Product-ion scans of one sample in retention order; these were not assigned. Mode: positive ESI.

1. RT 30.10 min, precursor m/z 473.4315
123.067 / 3; 165.078 / 3; 191.131 / 3; 195.078 / 3; 197.133 / 3; 225.149 / 9; 237.229 / 8; 239.208 / 3; 301.279 / 3; 343.355 / 3; 347.218 / 11; 352.119 / 3; 361.304 / 8; 367.228 / 3; 369.266 / 3; 373.284 / 4; 388.216 / 4; 399.356 / 4; 400.381 / 5; 403.389 / 4; 413.361 / 12; 414.200 / 5; 415.316 / 9; 416.198 / 5; 417.255 / 84; 418.306 / 8; 431.412 / 4; 432.347 / 3; 437.371 / 6; 438.382 / 4; 441.342 / 6; 445.310 / 5; 455.351 / 100; 456.377 / 48; 457.300 / 5; 465.259 / 5

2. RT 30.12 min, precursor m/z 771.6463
340.100 / 11; 354.293 / 13; 385.181 / 11; 405.451 / 14; 414.802 / 13; 487.366 / 12; 509.471 / 17; 516.681 / 29; 589.384 / 12; 621.476 / 20; 622.542 / 11; 647.697 / 18; 649.214 / 19; 651.543 / 13; 659.713 / 16; 671.750 / 12; 672.730 / 12; 673.642 / 26; 677.721 / 28; 683.653 / 16; 685.020 / 18; 685.879 / 13; 687.157 / 17; 689.512 / 14; 693.680 / 15; 695.654 / 29; 704.535 / 17; 711.710 / 55; 712.611 / 26; 713.588 / 45; 735.936 / 14; 736.605 / 11; 741.678 / 15; 753.603 / 100; 754.641 / 84; 756.015 / 12

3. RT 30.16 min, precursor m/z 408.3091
123.142 / 6; 137.055 / 4; 151.152 / 4; 220.128 / 11; 221.157 / 40; 222.234 / 15; 240.208 / 4; 249.223 / 19; 250.150 / 40; 251.241 / 4; 266.166 / 27; 293.266 / 4; 294.209 / 12; 295.242 / 5; 296.267 / 6; 305.324 / 6; 306.360 / 4; 334.332 / 7; 338.410 / 4; 348.273 / 14; 350.350 / 9; 351.350 / 14; 352.222 / 12; 361.428 / 6; 362.327 / 38; 363.250 / 8; 364.425 / 7; 366.410 / 5; 371.450 / 4; 372.368 / 9; 375.388 / 4; 376.353 / 6; 380.312 / 10; 389.409 / 30; 390.395 / 100; 391.270 / 24

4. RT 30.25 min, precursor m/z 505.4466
281.217 / 26; 351.353 / 4; 393.358 / 100; 394.227 / 3; 487.503 / 5

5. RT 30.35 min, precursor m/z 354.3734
267.160 / 3; 284.346 / 2; 291.354 / 5; 294.363 / 9; 309.339 / 13; 318.329 / 4; 319.342 / 15; 326.346 / 2; 336.355 / 100; 337.328 / 27

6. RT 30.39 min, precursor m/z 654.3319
311.352 / 3; 596.503 / 15; 598.448 / 4; 636.704 / 10; 637.431 / 100; 647.818 / 5

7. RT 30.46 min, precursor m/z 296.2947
71.070 / 1; 97.118 / 3; 109.077 / 1; 111.145 / 4; 114.006 / 4; 123.143 / 2; 125.142 / 2; 128.101 / 3; 135.160 / 1; 137.175 / 1; 139.101 / 3; 142.133 / 4; 151.089 / 1; 152.115 / 1; 153.175 / 3; 155.128 / 1; 156.185 / 6; 170.185 / 5; 184.197 / 5; 194.170 / 1; 198.230 / 7; 208.248 / 2; 212.249 / 9; 222.233 / 2; 236.263 / 1; 238.153 / 2; 247.220 / 12; 253.174 / 1; 254.295 / 5; 260.092 / 1; 261.313 / 1; 265.331 / 9; 268.245 / 1; 278.195 / 15; 279.229 / 13; 296.296 / 100

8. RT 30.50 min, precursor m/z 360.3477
95.086 / 4; 97.065 / 3; 97.076 / 3; 106.883 / 4; 111.118 / 4; 115.075 / 8; 135.080 / 4; 138.093 / 4; 191.106 / 100; 192.109 / 53; 194.797 / 2; 198.839 / 3; 233.150 / 3; 268.298 / 5; 304.081 / 22; 314.829 / 3; 342.233 / 4; 342.278 / 72

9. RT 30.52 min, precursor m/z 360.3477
85.098 / 15; 97.064 / 15; 99.060 / 7; 109.083 / 4; 111.107 / 7; 113.111 / 8; 115.048 / 100; 123.162 / 2; 125.151 / 5; 129.037 / 3; 133.143 / 4; 139.134 / 3; 141.144 / 4; 151.129 / 7; 163.107 / 3; 191.190 / 9; 192.172 / 6; 235.286 / 3; 297.257 / 2; 301.058 / 4; 304.210 / 10; 305.157 / 19; 307.103 / 5; 316.338 / 2; 319.112 / 6; 324.305 / 2; 325.316 / 3; 342.420 / 40; 343.277 / 20

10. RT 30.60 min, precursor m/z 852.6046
199.104 / 56; 199.833 / 2; 227.153 / 100; 227.890 / 3; 459.374 / 4; 487.266 / 6; 531.480 / 4; 653.520 / 3; 765.586 / 8; 793.678 / 2; 834.564 / 8; 835.683 / 48

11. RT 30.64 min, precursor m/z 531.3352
309.161 / 17; 345.124 / 3; 401.186 / 4; 418.291 / 4; 419.196 / 6; 419.298 / 3; 441.254 / 9; 443.233 / 5; 457.248 / 4; 475.259 / 100; 499.299 / 2

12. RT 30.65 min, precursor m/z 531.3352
418.356 / 3; 441.433 / 4; 457.408 / 2; 471.333 / 3; 473.520 / 3; 475.350 / 100; 497.500 / 3; 512.517 / 3; 513.479 / 11

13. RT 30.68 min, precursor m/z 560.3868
257.294 / 5; 307.351 / 6; 313.341 / 4; 361.741 / 4; 419.403 / 4; 421.513 / 8; 434.440 / 4; 444.394 / 3; 448.539 / 17; 459.406 / 6; 460.432 / 5; 473.446 / 32; 475.324 / 14; 484.386 / 7; 497.552 / 6; 499.323 / 5; 500.554 / 17; 501.446 / 17; 502.475 / 15; 503.457 / 4; 504.488 / 9; 514.570 / 9; 516.594 / 6; 524.694 / 16; 525.385 / 19; 527.859 / 6; 531.641 / 7; 533.478 / 5; 535.517 / 6; 541.630 / 41; 542.513 / 100; 543.455 / 80; 544.360 / 4; 548.851 / 22; 550.998 / 5; 551.912 / 15

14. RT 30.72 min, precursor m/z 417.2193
305.164 / 4; 319.160 / 7; 360.444 / 2; 361.206 / 100; 361.818 / 7; 363.205 / 14; 375.227 / 8; 398.395 / 2; 399.390 / 10

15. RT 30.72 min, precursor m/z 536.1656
147.065 / 2; 149.045 / 51; 167.055 / 15; 221.084 / 10; 223.063 / 10; 225.043 / 3; 239.095 / 6; 281.051 / 58; 299.062 / 100; 326.966 / 5; 341.017 / 7; 344.976 / 21; 355.070 / 2; 359.029 / 17; 415.036 / 44; 488.413 / 2; 503.107 / 3

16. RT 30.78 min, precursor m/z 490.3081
371.284 / 3; 377.458 / 3; 378.402 / 5; 402.006 / 3; 403.068 / 4; 405.374 / 4; 416.275 / 8; 418.268 / 2; 420.937 / 2; 427.478 / 3; 430.395 / 3; 431.422 / 3; 432.432 / 3; 433.236 / 3; 434.358 / 10; 443.830 / 2; 444.536 / 3; 445.446 / 2; 447.681 / 2; 454.549 / 4; 455.370 / 14; 462.814 / 2; 471.485 / 8; 472.369 / 100; 473.320 / 32

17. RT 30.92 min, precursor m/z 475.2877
417.251 / 11; 418.293 / 76; 419.255 / 100; 457.442 / 6; 458.372 / 29

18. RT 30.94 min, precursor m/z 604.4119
132.131 / 45; 199.192 / 2; 227.200 / 100; 228.213 / 43; 229.228 / 5; 265.313 / 2; 309.383 / 30; 321.169 / 3; 385.436 / 5; 450.833 / 2; 491.570 / 4; 492.429 / 10; 516.517 / 2; 517.603 / 5; 519.404 / 4; 544.545 / 7; 545.886 / 6; 546.646 / 4; 558.719 / 2; 559.463 / 3; 568.568 / 3; 569.474 / 4; 570.546 / 2; 572.462 / 5; 585.644 / 7; 586.622 / 39; 587.589 / 17; 595.493 / 7

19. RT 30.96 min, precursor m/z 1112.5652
309.378 / 100; 437.488 / 41; 461.445 / 31; 527.177 / 32; 611.542 / 73; 614.441 / 34; 626.354 / 38; 669.440 / 34; 727.830 / 62; 759.540 / 36; 806.758 / 76; 813.479 / 56; 816.733 / 45; 850.711 / 66; 852.552 / 38; 863.061 / 52; 869.476 / 28; 884.839 / 39; 913.476 / 29; 962.873 / 33; 986.807 / 40; 994.922 / 30; 1000.989 / 55; 1002.555 / 65; 1010.713 / 27; 1027.584 / 34; 1048.919 / 47; 1050.821 / 52; 1052.999 / 55; 1054.619 / 49; 1062.943 / 84; 1063.738 / 29; 1079.048 / 72; 1094.729 / 83; 1095.917 / 95; 1096.535 / 31

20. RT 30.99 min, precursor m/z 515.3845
245.135 / 4; 249.189 / 4; 287.195 / 3; 304.837 / 5; 309.290 / 5; 325.222 / 3; 327.218 / 5; 357.376 / 5; 375.364 / 3; 383.376 / 6; 385.434 / 4; 388.217 / 3; 395.439 / 4; 399.388 / 5; 402.470 / 3; 403.426 / 6; 427.355 / 5; 439.385 / 4; 441.223 / 9; 455.318 / 11; 457.395 / 11; 458.379 / 3; 459.461 / 34; 469.503 / 8; 470.228 / 3; 471.402 / 6; 473.466 / 13; 478.880 / 4; 479.537 / 4; 480.523 / 3; 481.519 / 3; 483.522 / 5; 487.537 / 3; 497.411 / 100; 498.342 / 31; 507.237 / 3

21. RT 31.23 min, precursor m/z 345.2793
149.108 / 5; 163.158 / 2; 173.149 / 3; 201.098 / 100; 219.085 / 13; 233.126 / 2; 243.221 / 4; 261.200 / 2; 271.183 / 3; 289.213 / 3; 327.306 / 21

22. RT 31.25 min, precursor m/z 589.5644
227.231 / 4; 290.927 / 4; 306.258 / 100; 309.283 / 4; 311.323 / 27; 333.346 / 5; 380.414 / 4; 419.369 / 4; 457.379 / 8; 458.428 / 16; 459.322 / 7; 473.283 / 6; 477.426 / 10; 487.705 / 4; 489.378 / 4; 501.391 / 14; 502.595 / 23; 513.448 / 8; 515.528 / 5; 527.370 / 6; 529.418 / 25; 531.448 / 32; 532.403 / 5; 533.463 / 7; 544.531 / 4; 545.464 / 7; 546.224 / 7; 550.614 / 4; 553.599 / 4; 554.495 / 4; 557.484 / 4; 559.616 / 4; 571.479 / 81; 572.508 / 17; 573.446 / 4; 574.048 / 6

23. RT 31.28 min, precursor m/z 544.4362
245.223 / 6; 308.074 / 7; 327.392 / 7; 346.280 / 8; 355.376 / 23; 383.378 / 21; 384.291 / 6; 390.372 / 8; 412.295 / 6; 427.210 / 7; 430.420 / 13; 445.411 / 6; 459.259 / 14; 460.347 / 9; 466.416 / 6; 468.428 / 8; 469.389 / 6; 472.570 / 11; 481.476 / 7; 484.444 / 22; 485.290 / 17; 486.456 / 21; 487.698 / 12; 488.432 / 28; 498.423 / 7; 500.282 / 11; 502.808 / 8; 509.461 / 17; 511.402 / 6; 512.372 / 11; 516.527 / 7; 525.606 / 13; 526.504 / 100; 527.538 / 69; 530.494 / 7; 535.967 / 7

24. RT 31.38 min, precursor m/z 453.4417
125.062 / 2; 167.186 / 3; 179.188 / 3; 191.116 / 15; 221.148 / 3; 227.225 / 5; 233.231 / 46; 247.142 / 3; 267.286 / 6; 279.248 / 2; 295.287 / 3; 309.258 / 5; 311.300 / 2; 323.290 / 3; 327.307 / 4; 329.378 / 2; 331.301 / 2; 365.276 / 4; 369.269 / 3; 379.420 / 9; 383.364 / 3; 391.264 / 2; 393.431 / 11; 394.408 / 3; 395.449 / 8; 397.327 / 18; 407.389 / 10; 409.131 / 6; 411.421 / 7; 412.364 / 5; 417.435 / 7; 421.495 / 8; 425.471 / 5; 435.411 / 100; 436.473 / 26; 446.776 / 8

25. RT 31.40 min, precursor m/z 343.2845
101.073 / 9; 111.061 / 3; 118.997 / 21; 123.112 / 3; 135.090 / 2; 175.172 / 3; 177.164 / 3; 183.149 / 3; 201.209 / 3; 203.240 / 6; 211.213 / 3; 217.275 / 9; 227.205 / 3; 229.198 / 2; 231.146 / 87; 243.133 / 8; 255.219 / 11; 259.323 / 18; 267.286 / 2; 269.312 / 6; 284.340 / 3; 285.283 / 3; 287.297 / 11; 297.334 / 6; 299.340 / 15; 300.322 / 14; 301.369 / 43; 307.332 / 8; 315.336 / 8; 324.359 / 21; 325.345 / 100; 326.233 / 13; 327.047 / 3

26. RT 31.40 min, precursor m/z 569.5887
111.079 / 11; 115.867 / 9; 115.920 / 11; 123.041 / 18; 123.117 / 18; 135.080 / 50; 147.136 / 11; 177.091 / 13; 191.111 / 12; 227.198 / 23; 259.902 / 10; 284.294 / 63; 285.298 / 100; 286.300 / 61; 383.171 / 12; 429.250 / 24; 461.366 / 12; 485.317 / 22; 541.381 / 22

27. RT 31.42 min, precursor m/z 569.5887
284.329 / 54; 285.308 / 100; 286.320 / 57; 509.398 / 4; 511.418 / 3; 513.428 / 4; 551.487 / 10; 552.495 / 9; 553.516 / 2

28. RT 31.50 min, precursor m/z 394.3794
109.122 / 4; 110.128 / 5; 137.128 / 3; 138.106 / 3; 151.143 / 11; 166.194 / 5; 193.183 / 7; 220.134 / 2; 225.263 / 2; 228.195 / 3; 238.291 / 2; 268.318 / 5; 278.341 / 4; 281.330 / 2; 292.271 / 4; 296.328 / 5; 307.263 / 7; 323.381 / 4; 332.337 / 3; 334.288 / 7; 337.375 / 6; 338.372 / 10; 350.358 / 4; 351.252 / 3; 358.428 / 12; 359.301 / 3; 364.683 / 3; 366.424 / 3; 375.768 / 12; 376.411 / 100; 377.354 / 52; 378.142 / 3

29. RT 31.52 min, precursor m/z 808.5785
111.044 / 2; 184.073 / 15; 199.169 / 100; 227.200 / 99

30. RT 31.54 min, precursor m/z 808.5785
184.088 / 6; 199.141 / 62; 227.175 / 100; 459.386 / 3; 487.395 / 4; 531.382 / 3; 623.613 / 8; 625.557 / 3; 721.565 / 4; 749.676 / 17; 790.525 / 7; 791.599 / 49; 808.587 / 5

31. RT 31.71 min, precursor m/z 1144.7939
255.226 / 7; 271.312 / 8; 315.352 / 3; 359.327 / 18; 375.311 / 2; 403.342 / 7; 469.340 / 3; 485.519 / 2; 487.406 / 4; 513.570 / 3; 529.463 / 3; 531.338 / 6; 553.687 / 3; 557.501 / 5; 575.570 / 5; 601.630 / 4; 619.348 / 5; 645.614 / 5; 663.497 / 6; 689.873 / 3; 733.630 / 3; 751.674 / 5; 755.824 / 2; 775.480 / 2; 795.439 / 3; 857.742 / 2; 901.767 / 24; 945.903 / 2; 1059.682 / 3; 1085.822 / 2; 1096.026 / 2; 1102.177 / 3; 1126.670 / 13; 1127.941 / 100; 1128.867 / 3; 1144.810 / 6

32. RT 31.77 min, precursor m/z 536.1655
147.066 / 3; 149.045 / 51; 167.055 / 15; 221.084 / 10; 223.063 / 9; 225.042 / 4; 239.094 / 6; 281.051 / 60; 299.062 / 100; 326.965 / 5; 341.018 / 8; 344.976 / 20; 355.070 / 2; 359.028 / 15; 363.337 / 4; 377.353 / 3; 415.036 / 46; 503.107 / 3

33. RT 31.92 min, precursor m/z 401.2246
289.225 / 2; 300.306 / 3; 312.365 / 3; 338.328 / 2; 345.187 / 100; 346.180 / 4; 355.278 / 2; 365.396 / 2; 382.457 / 7; 383.343 / 20; 384.459 / 3

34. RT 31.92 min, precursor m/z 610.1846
149.045 / 15; 167.055 / 5; 221.084 / 25; 225.043 / 2; 239.094 / 16; 266.998 / 3; 281.051 / 13; 285.009 / 26; 299.061 / 21; 311.294 / 10; 344.976 / 4; 355.069 / 100; 400.984 / 10; 415.036 / 10; 418.995 / 7

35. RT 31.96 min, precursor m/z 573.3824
202.203 / 15; 203.205 / 10; 220.189 / 5; 221.201 / 9; 409.461 / 5; 425.357 / 5; 427.094 / 4; 429.400 / 5; 435.408 / 5; 441.192 / 6; 447.480 / 6; 450.487 / 5; 451.338 / 4; 461.448 / 39; 485.575 / 8; 487.450 / 8; 488.419 / 9; 497.366 / 9; 499.416 / 15; 500.259 / 4; 510.574 / 4; 511.548 / 6; 512.511 / 7; 513.476 / 16; 515.457 / 22; 517.491 / 20; 527.601 / 6; 529.442 / 11; 537.518 / 11; 538.473 / 6; 540.871 / 8; 554.568 / 10; 555.554 / 100; 556.497 / 21; 558.483 / 5; 564.454 / 18

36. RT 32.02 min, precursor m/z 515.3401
347.139 / 4; 385.193 / 4; 403.203 / 17; 441.255 / 33; 459.265 / 100; 497.317 / 4

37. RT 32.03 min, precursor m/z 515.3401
441.329 / 19; 459.300 / 100; 459.974 / 5; 497.354 / 11

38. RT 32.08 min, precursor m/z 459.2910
123.117 / 3; 149.060 / 3; 347.141 / 7; 385.191 / 3; 401.223 / 2; 402.227 / 36; 403.232 / 100; 441.255 / 14

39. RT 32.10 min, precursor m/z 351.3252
93.070 / 10; 95.086 / 57; 97.101 / 39; 99.080 / 12; 107.086 / 20; 109.101 / 100; 111.080 / 9; 111.117 / 38; 113.060 / 51; 113.096 / 11; 121.101 / 26; 123.080 / 22; 123.117 / 92; 125.096 / 16; 125.132 / 12; 127.112 / 8; 135.117 / 18; 137.096 / 19; 137.132 / 44; 139.112 / 7; 147.117 / 8; 149.132 / 23; 151.112 / 14; 151.148 / 26; 155.107 / 30; 163.148 / 11; 165.127 / 8; 165.164 / 22; 179.179 / 8; 189.164 / 9; 239.198 / 9; 275.273 / 9; 293.284 / 13; 309.315 / 16; 318.315 / 8; 333.327 / 14

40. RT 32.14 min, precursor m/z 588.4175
132.046 / 71; 317.285 / 3; 356.089 / 4; 402.407 / 5; 427.485 / 4; 433.456 / 9; 447.451 / 4; 459.461 / 7; 471.653 / 3; 473.414 / 5; 476.418 / 7; 486.564 / 4; 487.591 / 5; 491.202 / 3; 500.437 / 4; 503.174 / 11; 512.323 / 10; 513.602 / 4; 514.491 / 5; 515.610 / 5; 527.301 / 4; 528.492 / 10; 529.315 / 4; 530.460 / 4; 531.593 / 8; 532.468 / 4; 542.519 / 3; 543.552 / 4; 544.614 / 9; 546.669 / 5; 552.717 / 12; 553.555 / 7; 556.593 / 4; 560.625 / 4; 570.423 / 100; 571.480 / 37

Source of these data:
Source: Homo sapiens
MS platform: LTQ Orbitrap Velos
Treatment: mock infection (control)
Time: 36 h
Method: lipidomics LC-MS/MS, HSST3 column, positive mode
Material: primary lung fibroblasts
Study: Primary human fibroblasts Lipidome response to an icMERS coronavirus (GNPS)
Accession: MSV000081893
